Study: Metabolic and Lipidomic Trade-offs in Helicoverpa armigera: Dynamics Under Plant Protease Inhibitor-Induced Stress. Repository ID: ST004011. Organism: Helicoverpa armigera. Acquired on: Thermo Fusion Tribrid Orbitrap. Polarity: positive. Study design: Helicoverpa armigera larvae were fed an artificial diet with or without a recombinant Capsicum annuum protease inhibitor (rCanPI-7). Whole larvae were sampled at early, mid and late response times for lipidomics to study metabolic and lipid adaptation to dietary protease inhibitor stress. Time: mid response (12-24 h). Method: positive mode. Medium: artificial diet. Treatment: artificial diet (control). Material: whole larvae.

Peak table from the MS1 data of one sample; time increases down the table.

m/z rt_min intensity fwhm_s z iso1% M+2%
627.5390 10.75 1.2e6 12 - - -
683.5107 10.75 9.6e5 12 - - -
767.5405 10.75 7.5e5 14 - - -
767.5624 10.75 5.9e5 16 - - -
1197.8294 10.75 5.5e5 9 - - -
748.5279 10.75 4.0e5 12 - - -
464.1435 10.75 3.4e5 14 - - -
612.5927 10.77 1.0e6 9 1 41 -
826.6055 10.77 9.2e5 27 1 50 -
727.5756 10.77 8.2e5 24 1 56 -
617.5144 10.77 8.2e5 14 - - -
673.5294 10.77 7.3e5 12 1 42 -
301.2161 10.77 5.6e5 12 - - -
338.3417 10.77 4.7e5 17 - - -
878.5740 10.77 4.2e5 7 - - -
299.2582 10.77 3.6e5 10 - - -
667.5629 10.77 2.8e5 19 - - -
700.5723 10.80 1.2e6 10 1 35 -
603.4960 10.80 7.6e5 12 - - -
723.5395 10.80 7.3e5 14 - - -
801.5475 10.80 6.2e5 14 - - -
555.4983 10.80 5.5e5 19 - - -
601.4804 10.80 5.2e5 12 - - -
764.5450 10.80 4.9e5 12 - - -
631.4904 10.80 4.6e5 10 - - -
369.3514 10.80 4.4e5 10 - - -
698.5132 10.80 3.9e5 9 - - -
277.2161 10.80 3.9e5 12 - - -
691.5395 10.80 3.8e5 10 - - -
762.5283 10.80 3.4e5 14 - - -
589.4818 10.80 2.2e5 17 - - -
599.4648 10.83 8.9e5 10 1 39 -
578.4861 10.83 6.9e5 19 - - -
532.4700 10.83 6.4e5 9 - - -
598.5415 10.86 1.1e6 16 1 35 -
721.5866 10.86 8.6e5 10 1 33 -
691.5759 10.86 6.2e5 12 - - -
559.4724 10.86 5.8e5 9 - - -
549.4878 10.86 4.1e5 12 - - -
311.2579 10.86 3.3e5 10 - - -
544.4572 10.86 2.6e5 14 - - -
297.2424 10.86 2.4e5 21 - - -
203.0855 10.86 2.2e5 17 - - -
319.2843 10.86 1.9e5 17 - - -
567.4987 10.89 8.1e5 10 - - -
716.5531 10.89 6.1e5 12 - - -
693.5776 10.89 6.0e5 16 - - -
584.5251 10.89 5.5e5 10 1 32 -
562.5184 10.89 4.0e5 12 - - -
427.2514 10.92 9.6e5 9 - - -
580.4934 10.92 7.0e5 12 1 22 -
604.3703 10.92 4.5e5 14 - - -
587.3436 10.92 3.2e5 9 - - -
333.2998 10.92 1.9e5 10 - - -
703.6116 10.95 9.0e5 9 - - -
804.6122 10.95 8.9e5 9 1 63 -
703.6057 10.95 6.6e5 10 - - -
750.5434 10.98 4.0e5 12 - - -
704.5482 10.98 3.0e5 7 - - -
704.5291 10.98 2.3e5 7 - - -
754.5353 11.01 5.7e5 14 - - -
607.3920 11.01 3.0e5 7 - - -
663.5450 11.04 8.1e5 14 - - -
742.5717 11.04 7.6e5 10 - - -
767.5417 11.04 5.8e5 14 - - -
628.5514 11.06 1.2e6 14 - - -
202.0777 11.06 9.8e5 15 - - -
629.5550 11.06 9.5e5 9 - - -
770.0626 11.06 8.0e5 20 - - -
752.4136 11.09 9.5e5 9 - - -
576.4978 11.09 6.8e5 14 - - -
766.5391 11.12 9.5e5 12 - - -
740.5461 11.12 7.0e5 14 - - -
784.5074 11.15 9.6e5 20 - - -
758.4952 11.15 8.4e5 10 - - -
536.5037 11.15 7.3e5 10 - - -
280.2351 11.15 6.6e5 9 - - -
796.5263 11.15 3.9e5 12 - - -
882.6073 11.18 1.1e6 19 1 44 -
675.5438 11.18 9.8e5 21 1 39 -
799.6135 11.18 8.2e5 14 - - -
554.5145 11.18 6.6e5 8 - - -
1162.3531 11.18 5.9e5 21 - - -
865.5796 11.18 5.7e5 15 - - -
293.2111 11.18 2.8e5 17 - - -
1174.3572 11.21 1.1e6 17 2 170 -
424.4512 11.21 4.0e5 21 - - -
1172.8428 11.21 3.8e5 22 - - -
784.6654 11.23 8.0e5 12 - - -
726.5873 11.23 2.8e5 19 - - -
791.1452 11.26 8.3e5 24 - - -
778.1084 11.26 7.9e5 26 - - -
708.5773 11.26 6.8e5 17 - - -
704.5226 11.26 6.4e5 20 - - -
1161.3502 11.29 9.6e5 17 2 135 -
705.5552 11.29 8.4e5 21 1 59 -
784.4772 11.29 5.5e5 22 - - -
1173.8485 11.29 2.4e5 14 - - -
1185.3489 11.32 9.7e5 14 2 105 -
794.0608 11.32 8.1e5 22 - - -
874.5569 11.32 7.2e5 19 - - -
745.6027 11.32 5.0e5 14 - - -
807.0696 11.35 1.2e6 15 - - -
594.5092 11.35 9.0e5 12 1 44 -
598.5412 11.35 4.4e5 17 - - -
795.5759 11.38 1.1e6 26 - - -
738.5893 11.38 6.8e5 14 1 64 -
584.5256 11.38 4.9e5 10 - - -
848.5397 11.38 4.7e5 12 - - -
1199.8614 11.38 3.7e5 17 - - -
468.4777 11.38 3.2e5 15 - - -
764.8038 11.38 2.5e5 12 - - -
565.4828 11.38 2.3e5 24 - - -
1198.3561 11.41 5.4e5 19 2 128 -
832.5828 11.41 5.3e5 17 - - -
701.5310 11.41 4.9e5 15 - - -
595.5296 11.41 3.2e5 17 - - -
720.6002 11.41 2.9e5 12 - - -
677.5592 11.41 2.4e5 12 - - -
552.4991 11.41 2.3e5 19 - - -
577.5197 11.43 8.2e5 10 - - -
739.5739 11.43 7.2e5 14 - - -
822.5403 11.43 7.1e5 19 - - -
556.5303 11.43 5.9e5 10 1 37 -
692.5220 11.43 5.2e5 12 - - -
587.4650 11.43 4.5e5 9 - - -
791.5633 11.43 3.4e5 12 - - -
547.4724 11.43 3.4e5 10 - - -
554.5140 11.43 2.9e5 10 - - -
510.4883 11.43 1.8e5 17 - - -
769.5839 11.46 6.6e5 10 - - -
463.1465 11.46 4.7e5 34 - - -
560.5017 11.49 1.1e6 9 1 37 67
802.5971 11.49 1.0e6 9 - - -
640.6246 11.49 6.0e5 10 1 46 -
746.6124 11.49 5.7e5 9 - - -
828.6237 11.49 5.6e5 26 1 64 -
705.5806 11.49 4.5e5 10 - - -
497.4565 11.49 3.5e5 20 - - -
579.4989 11.49 2.8e5 31 - - -
281.2475 11.49 2.1e5 14 - - -
532.5091 11.52 9.5e5 15 1 36 -
748.5274 11.52 9.0e5 14 1 74 -
944.7552 11.52 7.8e5 21 1 68 -
790.5597 11.52 6.0e5 12 - - -
568.5304 11.52 5.9e5 9 - - -
711.5403 11.52 5.7e5 9 - - -
602.5126 11.52 3.3e5 14 - - -
573.4896 11.52 2.6e5 15 - - -
514.4832 11.52 2.3e5 20 - - -
397.3827 11.52 1.5e5 14 - - -
578.5140 11.55 1.1e6 20 1 43 -
572.4889 11.55 4.2e5 15 - - -
719.5714 11.55 3.9e5 14 - - -
544.5090 11.55 3.1e5 9 - - -
634.5661 11.58 7.4e5 12 - - -
613.4809 11.58 6.4e5 19 - - -
674.5359 11.58 6.1e5 12 - - -
1177.0087 11.58 5.6e5 10 1 78 -
711.5796 11.58 1.9e5 10 - - -
638.6092 11.58 1.5e5 12 - - -
603.5347 11.61 1.0e6 15 1 44 -
591.4991 11.61 4.3e5 19 - - -
557.4542 11.61 3.8e5 10 - - -
410.4356 11.61 3.4e5 10 - - -
634.5099 11.63 1.1e6 12 - - -
573.5248 11.63 4.0e5 10 - - -
555.5148 11.63 2.0e5 14 - - -
433.3677 11.63 1.5e5 17 - - -
532.4398 11.66 9.4e5 9 - - -
610.5307 11.66 7.2e5 14 - - -
1199.9774 11.66 3.5e5 15 - - -
1179.0162 11.66 2.8e5 9 - - -
574.5284 11.66 2.6e5 7 - - -
662.5731 11.66 2.4e5 9 - - -
768.5915 11.69 9.2e5 12 1 41 -
714.5430 11.69 7.2e5 14 - - -
754.5762 11.69 7.2e5 15 - - -
583.4699 11.69 5.5e5 10 1 53 -
567.5352 11.69 5.3e5 10 - - -
515.4130 11.69 5.0e5 10 - - -
788.5171 11.69 4.8e5 14 - - -
771.5936 11.69 3.6e5 7 - - -
792.5500 11.69 3.3e5 10 - - -
614.4839 11.69 3.1e5 20 - - -
772.6208 11.69 2.8e5 10 - - -
261.2213 11.69 2.6e5 10 - - -
592.5024 11.69 1.8e5 12 - - -
790.5608 11.69 1.6e5 12 - - -
691.5760 11.72 9.8e5 12 1 40 -
656.5828 11.72 6.1e5 7 - - -
511.4722 11.72 6.0e5 14 1 27 -
528.4989 11.72 4.4e5 19 - - -
584.5618 11.72 3.6e5 12 - - -
570.5454 11.72 2.4e5 10 - - -
537.5355 11.75 1.0e6 9 1 29 -
946.7701 11.75 4.2e5 38 1 64 -
784.0780 11.75 2.9e5 7 - - -
772.0771 11.78 6.0e5 9 - - -
804.6232 11.78 3.2e5 11 - - -
553.5388 11.78 3.0e5 17 - - -
622.5405 11.80 8.3e5 12 1 43 -
798.5422 11.80 2.9e5 10 - - -
783.0709 11.80 2.1e5 7 - - -
742.6197 11.80 1.5e5 9 - - -
576.5354 11.83 1.0e6 12 1 41 -
1152.8730 11.83 7.1e5 9 - - -
663.4276 11.83 7.1e5 9 1 54 -
1187.7503 11.83 5.2e5 29 1 91 -
707.4910 11.86 1.0e6 12 1 42 -
702.5445 11.86 9.7e5 11 1 41 -
552.5352 11.86 8.0e5 19 - - -
740.5589 11.86 7.4e5 21 1 44 -
607.3910 11.86 6.1e5 19 - - -
742.4966 11.86 4.9e5 11 1 50 -
772.6285 11.89 6.5e5 28 - - -
794.6069 11.89 4.3e5 16 - - -
452.4830 11.89 3.5e5 9 - - -
754.4030 11.89 2.5e5 11 - - -
1116.3089 11.89 2.3e5 9 - - -
796.0773 11.92 5.6e5 14 - - -
706.4970 11.92 4.1e5 19 - - -
781.5879 11.92 3.5e5 17 - - -
425.3991 11.92 3.2e5 12 - - -
736.5437 11.92 3.2e5 9 - - -
584.5254 11.95 8.3e5 14 1 41 -
704.5596 11.95 6.2e5 16 - - -
766.6201 11.95 5.7e5 15 - - -
660.5777 11.95 5.4e5 19 - - -
797.5913 11.98 9.1e5 9 2 113 -
202.0777 11.98 6.9e5 12 - - -
537.4880 11.98 6.9e5 9 - - -
780.1014 11.98 6.7e5 14 - - -
796.6215 11.98 5.2e5 21 1 59 -
534.5248 11.98 4.6e5 16 - - -
447.1170 11.98 2.3e5 29 - - -
197.1506 12.01 2.4e5 22 - - -
197.1529 12.01 2.3e5 22 - - -
729.4257 12.04 9.3e5 12 1 70 -
580.5303 12.04 8.0e5 17 1 41 -
733.5834 12.04 7.7e5 14 - - -
793.1834 12.04 7.6e5 14 - - -
781.0886 12.04 6.4e5 21 - - -
794.1998 12.04 3.4e5 26 - - -
593.5141 12.07 1.0e6 15 - - -
263.2369 12.07 3.9e5 26 - - -
836.6168 12.07 2.9e5 41 - - -
787.5480 12.09 9.2e5 19 - - -
636.5875 12.09 8.2e5 10 - - -
590.5145 12.09 4.0e5 33 - - -
554.5513 12.09 3.5e5 14 - - -
554.5149 12.09 2.6e5 22 - - -
949.7892 12.09 2.5e5 8 - - -
786.6693 12.12 9.3e5 19 1 45 -
786.5224 12.12 6.0e5 22 - - -
791.6150 12.12 4.2e5 24 - - -
786.6930 12.12 4.1e5 22 - - -
496.5090 12.12 3.0e5 14 - - -
768.5520 12.15 1.1e6 19 1 37 -
752.5580 12.15 1.1e6 19 - - -
560.5401 12.15 1.1e6 5 1 31 -
657.4858 12.15 8.2e5 19 1 51 -
756.6356 12.15 5.8e5 15 - - -
579.5543 12.15 5.4e5 8 - - -
776.5579 12.15 4.7e5 21 - - -
620.5980 12.15 4.4e5 15 - - -
835.6026 12.15 4.2e5 33 - - -
617.5028 12.15 3.5e5 14 - - -
281.2474 12.15 3.4e5 24 - - -
537.5355 12.15 2.8e5 21 - - -
662.5721 12.18 1.0e6 8 1 48 -
1181.0410 12.18 5.4e5 9 - - -
794.5672 12.18 5.1e5 21 - - -
824.5578 12.18 4.6e5 31 - - -
640.6239 12.21 1.2e6 14 1 37 -
578.5510 12.21 7.7e5 15 - - -
709.4993 12.21 3.3e5 21 - - -
630.5435 12.21 2.3e5 14 - - -
639.4968 12.21 1.9e5 12 - - -
749.5907 12.24 9.1e5 14 - - -
755.6001 12.24 5.4e5 35 - - -
438.4671 12.24 4.0e5 11 - - -
280.2351 12.24 1.9e5 11 - - -
780.6334 12.26 7.5e5 16 1 44 16
809.0854 12.26 7.4e5 17 - - -
598.5410 12.26 4.5e5 12 1 48 -
811.5907 12.26 3.9e5 19 - - -
570.4577 12.26 1.6e5 23 - - -
767.5393 12.26 1.2e5 16 - - -
926.7448 12.29 8.7e5 18 1 59 -
838.6326 12.29 7.5e5 18 1 55 -
795.5720 12.29 4.5e5 14 - - -
781.5576 12.29 3.2e5 26 - - -
283.2631 12.29 3.0e5 12 - - -
311.1852 12.29 1.3e5 90 - - -
511.3278 12.29 1.3e5 18 - - -
921.7602 12.29 9.6e4 12 - - -
565.5195 12.32 9.1e5 21 1 37 -
797.6139 12.32 8.8e5 14 1 27 -
830.6384 12.32 5.6e5 35 1 44 22
778.6432 12.32 4.8e5 14 - - -
764.5564 12.32 3.3e5 11 - - -
870.6619 12.32 2.8e5 14 - - -
757.5572 12.32 2.4e5 14 - - -
626.5358 12.32 2.3e5 16 - - -
950.8012 12.32 2.2e5 12 - - -
785.0879 12.32 2.0e5 11 - - -
620.5606 12.32 1.9e5 16 - - -
781.5904 12.32 1.9e5 12 - - -
750.5925 12.32 1.8e5 21 - - -
821.5749 12.32 1.7e5 9 - - -
767.6044 12.35 1.1e6 12 1 54 14
779.6043 12.35 8.1e5 12 - - -
719.6075 12.35 3.0e5 16 - - -
587.5017 12.35 2.1e5 14 - - -
265.2526 12.35 1.4e5 12 - - -
809.6133 12.35 1.4e5 21 - - -
556.5302 12.35 1.3e5 20 - - -
834.5991 12.38 8.4e5 21 - - -
632.5595 12.38 5.0e5 11 - - -
760.6279 12.38 5.0e5 21 - - -
566.5141 12.38 2.2e5 18 - - -
850.5551 12.38 2.1e5 16 - - -
704.5591 12.38 1.6e5 14 - - -
1019.7801 12.38 1.0e5 16 - - -
598.5775 12.41 8.2e5 14 1 48 -
1184.0034 12.41 7.4e5 5 1 84 -
654.6035 12.41 5.8e5 12 1 46 -
650.5721 12.41 5.6e5 16 1 54 -
796.6218 12.41 4.7e5 29 - - -
629.5122 12.41 4.6e5 12 1 61 -
539.5036 12.41 4.2e5 14 1 39 -
659.4836 12.41 3.8e5 11 1 44 -
602.5486 12.41 3.8e5 9 1 33 -
597.4857 12.41 3.8e5 12 - - -
1159.0527 12.41 3.4e5 7 - - -
683.5227 12.41 3.4e5 9 - - -
607.4704 12.41 3.2e5 7 - - -
922.7719 12.41 2.6e5 16 1 70 -
679.4313 12.41 2.5e5 11 - - -
949.7896 12.41 2.2e5 5 - - -
571.4702 12.41 2.1e5 9 - - -
614.5491 12.41 2.0e5 12 - - -
644.5586 12.41 1.9e5 11 - - -
653.5700 12.41 1.9e5 11 - - -
295.2632 12.41 1.7e5 11 - - -
878.5780 12.41 1.7e5 16 - - -
774.5423 12.41 1.6e5 12 - - -
1020.7831 12.41 1.4e5 9 - - -
789.6634 12.41 1.1e5 7 - - -
768.5902 12.41 1.1e5 20 - - -
947.7749 12.41 8.3e4 11 - - -
562.5561 12.44 8.9e5 13 1 47 -
693.5646 12.44 7.2e5 14 1 62 -
1182.0673 12.44 5.7e5 11 1 54 45
1155.0482 12.44 4.4e5 9 - - -
612.5924 12.44 2.7e5 7 - - -
261.2212 12.44 2.4e5 16 - - -
438.3791 12.44 1.0e5 56 - - -
856.6828 12.47 4.5e5 11 1 80 -
800.6604 12.47 3.8e5 14 1 50 -
569.5145 12.47 3.2e5 13 1 46 -
429.3728 12.47 1.4e5 28 - - -
277.2162 12.47 8.2e4 14 - - -
480.5140 12.50 6.6e5 13 1 50 -
684.2037 12.50 5.4e5 13 1 53 41
633.4863 12.50 5.3e5 13 1 39 -
685.4993 12.50 3.5e5 12 - - -
596.6232 12.50 3.0e5 11 - - -
680.5725 12.53 4.5e5 13 - - -
548.5041 12.53 2.1e5 12 - - -
827.6355 12.53 2.0e5 18 - - -
553.5105 12.53 1.8e5 13 - - -
801.5586 12.53 1.8e5 14 - - -
890.7443 12.53 1.8e5 27 1 63 -
969.7876 12.53 8.2e4 20 - - -
756.6497 12.56 1.1e6 11 1 60 -
659.5016 12.56 8.3e5 16 1 44 -
878.7456 12.56 5.9e5 18 - - -
341.3049 12.56 5.8e5 14 1 29 -
711.5150 12.56 4.5e5 14 1 37 -
876.7299 12.56 2.3e5 27 - - -
690.6156 12.56 1.9e5 13 - - -
1186.0758 12.56 8.7e4 25 - - -
524.5405 12.59 2.8e5 11 1 40 -
582.5827 12.62 9.1e5 11 1 40 -
902.7453 12.62 5.8e5 40 1 69 -
669.5435 12.62 3.9e5 14 1 54 -
802.6760 12.62 1.6e5 11 - - -
664.6239 12.62 1.6e5 7 - - -
465.1432 12.62 7.7e4 25 - - -
617.5872 12.62 7.2e4 7 - - -
606.5826 12.65 7.6e5 13 - - -
668.6190 12.65 5.0e5 11 - - -
822.5981 12.65 4.9e5 38 1 59 -
633.5073 12.65 3.1e5 22 - - -
658.5746 12.65 3.0e5 14 - - -
756.5573 12.65 2.7e5 23 - - -
666.5678 12.65 2.6e5 14 - - -
800.5563 12.65 2.1e5 27 - - -
